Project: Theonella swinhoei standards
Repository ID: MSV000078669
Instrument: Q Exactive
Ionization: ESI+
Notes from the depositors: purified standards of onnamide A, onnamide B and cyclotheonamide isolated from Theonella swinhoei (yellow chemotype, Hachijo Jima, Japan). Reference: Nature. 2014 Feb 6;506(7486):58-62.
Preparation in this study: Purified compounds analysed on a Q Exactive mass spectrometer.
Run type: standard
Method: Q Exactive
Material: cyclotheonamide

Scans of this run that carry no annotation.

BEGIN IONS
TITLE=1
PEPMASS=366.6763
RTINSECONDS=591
70.0658 4
107.0494 22
116.0341 3
166.0968 2
167.0920 3
173.0593 11
188.0704 7
190.0859 22
191.0891 4
249.1340 7
259.1073 2
263.1312 6
310.1572 4
314.1608 2
318.1684 2
338.6823 3
343.6735 7
344.1684 6
352.6788 11
353.1794 6
356.6628 10
357.1633 4
357.6705 100
358.1719 42
358.6734 12
359.1749 2
366.6760 7
END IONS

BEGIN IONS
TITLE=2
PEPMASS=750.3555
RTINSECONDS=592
714.3336 2
715.3223 3
732.3443 100
733.3472 56
734.3491 16
750.3548 59
END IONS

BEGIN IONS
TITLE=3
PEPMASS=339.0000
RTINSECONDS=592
168.0651 3
171.9390 11
173.9367 4
215.9650 100
216.9683 10
217.9629 46
END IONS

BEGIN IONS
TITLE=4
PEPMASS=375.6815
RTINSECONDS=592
70.0658 3
107.0493 15
116.0343 2
173.0593 9
188.0702 4
190.0858 19
249.1339 5
263.1306 4
310.1563 2
318.1679 2
338.6811 3
343.6727 5
344.1704 5
352.6784 16
353.1798 7
356.6623 6
357.1639 4
357.6704 100
358.1719 48
358.6732 11
366.6753 11
367.1774 6
END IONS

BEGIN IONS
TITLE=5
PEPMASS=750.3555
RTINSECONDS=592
714.3342 2
715.3268 3
732.3442 100
733.3470 89
734.3496 28
735.3524 5
750.3544 54
END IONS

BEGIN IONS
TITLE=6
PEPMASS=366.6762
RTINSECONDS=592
70.0657 4
107.0493 26
108.0529 2
116.0343 4
120.0806 3
166.0972 2
167.0926 3
173.0592 11
188.0701 8
190.0858 25
191.0891 3
231.1115 2
249.1341 9
259.1068 2
263.1315 8
310.1564 4
314.1596 3
318.1684 2
330.1675 3
338.6817 3
339.1810 2
343.6727 7
344.1693 6
348.6637 4
352.6783 14
353.1798 5
356.6624 7
357.1642 5
357.6703 100
358.1718 49
358.6732 14
366.6756 9
END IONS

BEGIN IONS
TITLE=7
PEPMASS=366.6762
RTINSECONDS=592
70.0658 4
107.0493 23
108.0527 3
116.0344 3
166.0971 2
167.0922 3
173.0594 11
188.0701 9
190.0858 22
191.0894 3
249.1338 10
263.1315 7
310.1557 3
314.1599 2
330.1692 2
338.6807 3
343.6734 8
344.1693 6
344.6689 3
348.6657 3
352.6787 14
353.1794 5
356.6627 8
357.1641 5
357.6705 100
358.1719 48
358.6729 12
359.1748 2
366.6762 7
END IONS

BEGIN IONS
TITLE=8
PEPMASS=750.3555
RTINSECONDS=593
715.3212 2
732.3442 100
733.3472 47
734.3455 4
750.3548 62
END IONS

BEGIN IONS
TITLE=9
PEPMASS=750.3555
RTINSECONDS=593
714.3323 3
715.3227 3
732.3442 100
733.3470 56
734.3497 16
750.3544 53
END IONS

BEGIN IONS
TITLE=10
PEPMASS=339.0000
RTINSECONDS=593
168.0650 4
171.9389 11
173.9373 5
215.9651 100
216.9687 8
217.9629 45
END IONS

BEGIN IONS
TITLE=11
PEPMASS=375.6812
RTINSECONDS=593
70.0657 3
107.0493 15
116.0343 2
173.0595 9
188.0704 8
190.0859 18
249.1339 5
263.1310 4
310.1561 3
318.1677 2
338.6813 3
343.6731 5
344.1713 5
344.6693 2
352.6784 13
353.1799 6
356.6628 16
357.1642 7
357.6704 100
358.1718 44
358.6729 11
359.1752 2
366.6758 11
367.1769 5
END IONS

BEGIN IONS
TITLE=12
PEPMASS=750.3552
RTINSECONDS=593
714.3301 3
715.3285 3
716.3259 2
732.3440 100
733.3469 86
734.3496 28
735.3533 5
750.3545 55
END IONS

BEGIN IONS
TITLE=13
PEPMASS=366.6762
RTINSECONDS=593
70.0658 3
107.0494 21
116.0343 4
166.0970 2
167.0916 2
173.0595 10
188.0700 7
190.0859 21
191.0896 3
231.1122 3
249.1342 9
263.1311 6
310.1560 3
318.1676 3
330.1695 3
338.6805 3
343.6732 7
344.1701 6
344.6712 2
352.6784 12
353.1794 6
353.6801 2
356.6629 7
357.1644 3
357.6707 100
358.1720 43
358.6732 12
366.6757 6
END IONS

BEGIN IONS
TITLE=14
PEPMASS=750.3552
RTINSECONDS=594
714.3334 2
715.3198 2
732.3444 100
733.3474 49
734.3478 3
750.3547 58
END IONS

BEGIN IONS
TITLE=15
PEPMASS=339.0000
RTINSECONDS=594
92.0393 3
171.9388 12
173.9366 4
215.9650 100
216.9689 7
217.9629 50
END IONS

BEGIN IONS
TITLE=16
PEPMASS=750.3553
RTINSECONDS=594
714.3337 2
715.3264 3
732.3442 100
733.3470 55
734.3496 15
750.3546 54
END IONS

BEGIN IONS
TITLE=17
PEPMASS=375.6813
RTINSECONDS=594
70.0658 3
107.0493 16
116.0342 2
120.0807 2
167.0926 2
173.0594 9
188.0703 11
190.0859 19
191.0893 2
249.1335 5
263.1304 4
310.1566 4
318.1683 2
338.6804 2
343.6738 6
344.1691 6
348.6651 3
351.6694 2
352.6786 13
353.1800 6
356.6629 23
357.1641 10
357.6704 100
358.1719 49
358.6734 13
359.1752 2
366.6757 11
367.1774 5
END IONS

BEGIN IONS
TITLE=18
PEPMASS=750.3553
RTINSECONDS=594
714.3344 3
715.3279 3
732.3444 100
733.3472 87
734.3500 29
735.3519 5
750.3547 55
END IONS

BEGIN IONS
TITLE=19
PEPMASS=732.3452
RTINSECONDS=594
672.3162 1
687.3240 1
697.3055 1
714.3340 3
715.3287 3
716.3323 1
732.3440 100
END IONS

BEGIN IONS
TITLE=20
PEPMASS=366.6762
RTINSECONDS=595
70.0658 4
107.0494 22
108.0526 2
116.0343 3
167.0920 3
173.0594 12
188.0703 6
190.0859 24
191.0894 3
231.1124 3
249.1340 7
259.1073 2
263.1304 5
310.1569 4
314.1624 2
318.1676 3
330.1682 2
338.6813 3
343.6729 8
344.1684 7
344.6704 3
348.6663 3
352.6787 15
353.1789 5
356.6625 8
357.1628 4
357.6705 100
358.1719 48
358.6739 12
366.6751 8
END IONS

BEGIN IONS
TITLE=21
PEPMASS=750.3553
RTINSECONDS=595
714.3366 2
715.3282 3
732.3442 100
733.3470 48
734.3505 4
750.3546 63
END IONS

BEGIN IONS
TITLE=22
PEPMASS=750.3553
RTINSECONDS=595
714.3373 2
715.3237 3
732.3445 100
733.3473 56
734.3497 14
750.3546 57
END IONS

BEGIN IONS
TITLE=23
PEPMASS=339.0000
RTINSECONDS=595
171.9391 11
173.9366 4
215.9650 100
216.9685 9
217.9631 47
END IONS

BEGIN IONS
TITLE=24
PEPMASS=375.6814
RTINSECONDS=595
70.0657 3
107.0494 15
116.0343 3
120.0809 2
173.0595 9
188.0703 12
190.0860 18
191.0901 3
249.1342 5
263.1317 6
285.0854 2
310.1558 3
318.1666 3
338.6813 3
343.6730 7
344.1683 6
344.6705 3
351.6702 4
352.6784 17
353.1802 8
356.6630 23
357.1641 9
357.6704 100
358.1719 48
358.6734 13
359.1754 3
364.6787 2
366.6760 12
367.1770 5
END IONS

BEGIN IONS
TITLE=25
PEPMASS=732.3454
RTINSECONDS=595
672.3157 1
697.3078 1
698.3092 1
714.3355 4
715.3302 3
716.3259 1
732.3441 100
END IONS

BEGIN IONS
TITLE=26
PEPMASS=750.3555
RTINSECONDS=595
714.3337 3
715.3310 3
732.3441 100
733.3467 85
734.3492 27
735.3506 6
750.3541 52
END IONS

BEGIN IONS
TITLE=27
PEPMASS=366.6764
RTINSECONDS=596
70.0658 3
107.0493 24
108.0525 2
116.0343 2
166.0972 2
167.0921 3
173.0593 11
190.0858 22
191.0894 3
231.1125 2
249.1337 6
263.1310 5
310.1554 4
318.1678 2
343.6732 7
344.1701 5
344.6688 2
348.6646 3
352.6781 11
353.1791 6
356.6625 3
357.6704 100
358.1719 47
358.6729 12
359.1758 2
366.6762 6
END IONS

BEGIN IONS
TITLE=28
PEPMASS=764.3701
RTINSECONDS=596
714.3345 2
715.3258 3
732.3441 100
733.3467 46
734.3494 4
746.3618 2
764.3701 58
END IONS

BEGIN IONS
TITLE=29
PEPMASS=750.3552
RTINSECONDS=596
714.3304 2
732.3438 100
733.3468 45
734.3488 3
750.3542 56
END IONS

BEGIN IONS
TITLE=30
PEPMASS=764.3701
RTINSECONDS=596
714.3342 2
715.3254 3
732.3441 100
733.3469 57
734.3495 15
746.3594 2
764.3701 57
END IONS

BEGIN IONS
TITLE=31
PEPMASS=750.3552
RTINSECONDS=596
714.3382 2
715.3306 2
732.3442 100
733.3471 57
734.3497 15
750.3543 58
END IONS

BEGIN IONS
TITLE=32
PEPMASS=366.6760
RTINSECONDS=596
70.0657 4
107.0493 24
116.0344 3
120.0808 2
166.0973 2
167.0920 3
173.0594 11
190.0858 22
191.0895 3
231.1115 2
249.1340 7
259.1073 2
263.1309 5
310.1552 4
314.1605 3
338.6811 2
343.6729 6
344.1698 5
348.6646 2
352.6782 10
353.1803 4
357.6705 100
358.1718 48
358.6732 13
359.1740 3
366.6757 6
END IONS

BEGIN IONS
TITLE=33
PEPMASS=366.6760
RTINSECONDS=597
70.0657 3
84.0447 2
107.0493 26
108.0525 2
116.0342 3
166.0971 2
167.0922 3
173.0593 11
190.0859 23
191.0895 2
231.1125 2
249.1340 8
259.1066 2
263.1311 5
310.1555 3
314.1603 2
343.6734 8
344.1712 4
348.6661 2
352.6779 11
353.1797 4
357.6704 100
358.1719 49
358.6731 11
359.1746 2
366.6751 7
END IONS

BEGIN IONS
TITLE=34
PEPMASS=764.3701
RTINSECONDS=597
714.3336 2
715.3253 3
732.3439 100
733.3469 46
734.3505 4
746.3589 2
764.3704 59
END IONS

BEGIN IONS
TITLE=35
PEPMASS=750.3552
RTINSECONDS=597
714.3301 2
715.3287 2
732.3439 100
733.3469 48
734.3461 3
750.3543 59
END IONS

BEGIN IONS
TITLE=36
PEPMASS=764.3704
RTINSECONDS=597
714.3340 2
715.3251 3
732.3439 100
733.3466 59
734.3497 17
764.3699 56
END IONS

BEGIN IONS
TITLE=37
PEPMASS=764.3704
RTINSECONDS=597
714.3345 2
715.3274 3
716.3287 2
732.3442 100
733.3470 90
734.3497 29
735.3522 6
746.3581 2
764.3702 52
END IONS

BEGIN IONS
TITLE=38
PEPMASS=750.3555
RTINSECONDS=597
714.3350 2
715.3277 3
732.3438 100
733.3466 53
734.3497 16
750.3539 54
END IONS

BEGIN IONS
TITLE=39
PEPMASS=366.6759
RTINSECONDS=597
70.0657 3
107.0493 25
116.0344 3
120.0808 2
166.0969 2
167.0923 3
173.0593 12
190.0858 24
191.0895 3
249.1337 7
259.1063 2
263.1308 4
310.1558 4
338.6806 3
343.6733 5
344.1715 4
348.6655 3
352.6783 9
353.1797 5
357.6703 100
358.1718 49
358.6730 13
359.1742 3
366.6759 4
END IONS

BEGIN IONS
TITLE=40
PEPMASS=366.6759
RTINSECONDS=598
70.0657 3
107.0493 23
116.0342 3
167.0921 2
173.0595 13
190.0858 19
191.0891 3
231.1121 2
249.1341 8
263.1315 4
310.1564 4
314.1591 2
338.6814 3
343.6737 7
344.1722 3
348.6651 3
352.6787 11
353.1799 4
357.6706 100
358.1721 45
358.6734 12
359.1767 2
366.6754 6
END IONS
